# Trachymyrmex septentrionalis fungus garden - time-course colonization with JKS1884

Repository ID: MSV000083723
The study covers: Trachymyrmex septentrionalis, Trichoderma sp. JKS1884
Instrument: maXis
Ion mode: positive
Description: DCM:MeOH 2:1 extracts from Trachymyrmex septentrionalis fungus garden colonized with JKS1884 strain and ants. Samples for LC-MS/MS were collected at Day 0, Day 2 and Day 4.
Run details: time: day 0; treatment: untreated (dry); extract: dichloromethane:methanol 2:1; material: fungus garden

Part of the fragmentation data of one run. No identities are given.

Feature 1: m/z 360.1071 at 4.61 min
105.039	100
109.034	14
124.125	10
147.053	11
147.083	12
157.107	14
191.183	12
227.144	11
231.138	12
249.084	13

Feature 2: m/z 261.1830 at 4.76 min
105.073	12
139.006	6
145.055	6
149.133	6
155.084	6
157.111	6
188.081	6
202.110	13
203.085	6
261.181	100

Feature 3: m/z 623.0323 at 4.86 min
393.970	22
413.976	14
415.972	14
455.987	20
475.993	24
477.987	41
540.006	100
541.008	14
558.016	34
623.032	93

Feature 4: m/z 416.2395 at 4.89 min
95.072	8
147.120	10
149.137	9
159.117	13
161.098	11
191.106	9
203.183	9
244.135	8
379.296	10
416.241	100

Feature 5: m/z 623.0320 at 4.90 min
393.970	24
413.976	16
415.972	14
455.987	20
475.992	24
477.989	44
540.005	100
541.008	11
558.016	32
623.032	90

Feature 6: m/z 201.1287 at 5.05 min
107.053	35
144.058	68
145.067	80
145.105	24
146.071	27
155.060	31
158.075	91
159.078	29
173.097	100
201.129	41

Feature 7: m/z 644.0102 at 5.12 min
273.109	2
317.173	2
331.193	2
333.203	100
334.205	28
335.215	15
336.236	3
644.007	3

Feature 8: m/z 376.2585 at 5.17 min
208.145	4
209.129	17
218.130	7
275.175	9
292.202	27
293.187	17
302.186	30
303.189	6
358.248	3
376.258	100

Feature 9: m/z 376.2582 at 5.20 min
208.145	5
209.129	25
218.130	10
219.114	3
275.175	12
292.202	33
293.187	19
302.186	39
303.189	6
376.258	100

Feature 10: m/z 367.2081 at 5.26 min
170.121	5
196.137	3
205.123	8
207.101	100
208.104	12
221.116	10
224.129	14
242.140	5
279.120	5
333.206	7

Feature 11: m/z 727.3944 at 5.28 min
211.064	16
217.076	21
229.075	50
231.091	18
233.070	16
247.085	100
255.090	18
259.086	28
271.087	17
273.098	34

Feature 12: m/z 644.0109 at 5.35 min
177.090	10
239.146	8
261.119	12
316.280	15
331.186	17
332.164	11
333.203	45
334.217	11
335.218	100
336.214	9
